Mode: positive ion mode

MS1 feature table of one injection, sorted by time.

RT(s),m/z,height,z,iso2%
189,543.260,9.0e3,2,-
189,659.659,8.8e3,3,-
189,543.010,8.0e3,2,-
189,217.107,7.7e3,-,-
189,616.244,7.3e3,3,-
189,968.914,5.7e3,2,-
189,736.320,5.3e3,1,-
189,716.374,4.6e3,2,-
189,173.080,4.1e3,-,-
189,491.878,3.7e3,-,-
189,301.070,3.5e3,-,-
189,552.748,3.2e3,-,-
190,711.027,2.1e4,3,-
190,904.884,9.4e3,2,-
190,723.673,8.0e3,3,-
190,658.930,7.0e3,3,-
190,718.689,6.5e3,3,-
190,273.955,4.9e3,-,-
190,495.603,3.8e3,3,-
190,168.024,3.7e3,-,-
190,609.303,5.7e3,1,-
190,541.280,3.4e3,3,-
190,241.105,1.4e4,-,-
191,239.966,7.7e3,-,-
191,255.942,1.2e4,-,-
191,612.880,9.2e3,2,-
191,505.295,9.0e3,3,-
191,522.305,7.3e3,2,-
191,477.304,6.6e3,-,-
191,188.069,4.5e3,-,-
191,477.812,3.6e3,-,-
191,553.769,4.9e3,2,-
191,554.021,4.8e3,-,-
191,738.356,4.3e3,-,-
192,604.313,8.0e3,2,-
192,604.063,5.7e3,2,-
192,805.076,3.2e3,3,-
192,735.398,9.4e3,3,-
192,735.731,6.0e3,-,-
192,503.243,3.2e3,-,-
192,613.800,3.2e3,-,-
193,548.793,2.3e4,2,-
193,112.978,1.4e4,-,-
193,503.784,1.3e4,-,-
193,503.536,1.1e4,2,-
193,671.047,5.6e3,3,-
193,378.846,4.1e3,-,-
193,504.289,3.3e3,-,-
193,639.794,3.3e3,2,-
193,271.114,5.3e3,-,-
193,236.999,5.2e3,-,-
193,156.041,8.3e3,-,-
194,829.441,3.9e3,2,-
194,689.900,6.0e3,2,-
194,273.955,5.0e3,-,-
194,154.004,3.4e3,-,-
194,265.223,4.3e3,-,-
195,671.844,1.0e4,2,-
195,256.954,3.3e3,-,-
195,580.309,1.0e4,2,-
195,610.595,3.6e3,2,-
196,427.885,2.3e4,3,-
196,641.320,1.7e4,2,-
196,652.312,4.3e3,2,-
196,422.559,4.0e3,3,-
196,633.340,1.8e4,2,-
196,563.804,6.0e3,2,-
196,177.951,4.5e3,-,-
196,440.533,4.3e3,3,-
196,760.141,5.2e3,-,-
196,273.951,4.6e3,-,-
196,932.247,3.6e3,-,-
196,239.966,7.7e3,-,-
197,668.815,5.7e3,-,-
197,669.074,4.7e3,-,-
197,740.701,3.7e3,3,-
197,739.148,3.3e3,-,-
197,535.257,4.5e3,-,-
197,553.781,3.8e3,2,-
197,566.980,3.8e3,-,-
197,553.530,3.4e3,2,-
197,149.044,3.4e3,-,-
197,203.063,1.2e4,1,-
198,257.979,4.4e3,-,-
198,315.077,4.3e3,-,-
198,406.654,9.2e3,2,-
198,736.383,6.9e3,2,-
198,378.179,3.3e3,-,-
199,602.851,1.3e4,2,-
199,597.318,6.6e3,2,-
199,414.889,3.7e3,-,-
199,714.896,1.8e4,-,-
199,857.776,1.2e4,-,-
199,285.131,1.0e4,-,-
199,715.070,8.4e3,-,-
199,597.566,7.3e3,-,-
199,790.583,4.7e3,-,-
199,906.196,4.0e3,-,-
199,743.394,3.6e3,1,-
200,988.229,1.9e4,-,-
200,987.223,1.7e4,-,-
200,952.522,1.6e4,-,-
200,779.888,1.3e4,-,-
200,952.409,1.2e4,3,-
200,505.153,1.0e4,-,-
200,797.973,9.3e3,-,-
200,797.769,8.6e3,-,-
200,798.173,7.4e3,-,-
200,766.778,6.2e3,-,-
200,790.386,5.8e3,-,-
200,651.130,5.5e3,-,-
200,790.184,5.2e3,-,-
200,996.961,5.0e3,-,-
200,247.083,4.8e3,-,-
200,996.711,4.8e3,2,-
200,766.936,4.3e3,-,-
200,797.570,3.9e3,1,-
200,507.150,3.8e3,-,-
200,664.811,3.5e3,3,-
200,956.848,3.4e3,-,-
200,956.736,3.4e3,-,-
200,956.958,3.1e3,-,-
200,952.632,1.6e4,-,-
200,846.066,1.0e4,-,-
200,846.169,8.1e3,-,-
200,846.267,6.6e3,-,-
200,650.984,6.3e3,-,-
200,952.974,6.3e3,-,-
200,798.375,5.4e3,-,-
200,906.007,4.4e3,-,-
200,857.975,3.5e3,-,-
200,665.321,3.4e3,-,-
200,491.250,3.3e3,2,-
200,830.842,3.3e3,-,-
200,627.313,3.1e3,-,-
200,472.277,1.2e4,2,-
200,705.310,1.0e4,-,-
200,952.853,9.8e3,-,-
200,712.010,6.1e3,-,-
201,952.963,6.8e3,-,-
201,741.622,3.3e3,3,-
201,529.333,8.6e3,-,-
201,939.623,3.8e3,-,-
201,672.353,3.5e3,2,-
201,953.190,3.2e3,-,-
201,467.298,3.1e3,-,-
201,465.552,1.2e4,3,-
201,536.281,1.0e4,2,-
201,697.825,6.1e3,2,-
201,939.846,6.1e3,3,-
201,349.419,3.9e3,-,-
201,452.902,3.1e3,-,-
202,639.028,7.2e3,3,-
202,940.069,6.6e3,-,-
202,942.395,5.5e3,2,-
202,996.192,4.5e3,-,-
202,641.244,3.3e3,3,-
202,594.543,3.1e3,-,-
203,324.176,5.0e3,-,-
203,494.779,8.6e3,2,-
203,998.874,4.8e3,-,-
203,530.314,4.4e3,-,-
203,341.130,4.2e3,-,-
203,489.315,3.5e3,-,-
203,257.138,3.3e3,-,-
203,672.549,3.3e3,-,-
203,939.949,6.6e3,-,-
203,830.354,3.5e3,-,-
203,887.948,3.2e3,-,-
204,830.672,3.2e3,-,-
204,427.666,2.1e4,-,-
204,426.789,2.0e4,-,-
204,377.181,2.0e4,1,29
204,855.373,1.8e4,1,98
204,126.127,1.7e4,-,-
204,463.142,1.7e4,1,38
204,447.387,1.1e4,-,-
204,389.210,9.0e3,-,-
204,526.129,9.0e3,-,-
204,532.145,4.4e3,-,-
204,871.645,4.4e3,-,-
204,335.169,4.0e3,-,-
204,528.130,3.9e3,-,-
204,268.087,4.6e3,-,-
204,584.356,4.1e3,3,-
205,586.534,3.3e3,2,-
206,203.063,1.7e4,1,-
206,805.386,7.4e3,-,-
206,805.191,5.0e3,-,-
206,805.585,4.4e3,-,-
206,805.789,3.5e3,-,-
206,873.941,6.6e3,2,-
206,595.614,3.6e3,3,-
206,638.598,3.1e3,-,-
207,707.953,1.5e4,3,-
207,695.300,5.6e3,3,-
207,638.355,4.9e3,-,-
207,540.952,3.9e3,-,-
207,540.704,3.7e3,2,-
207,433.153,1.7e4,1,32
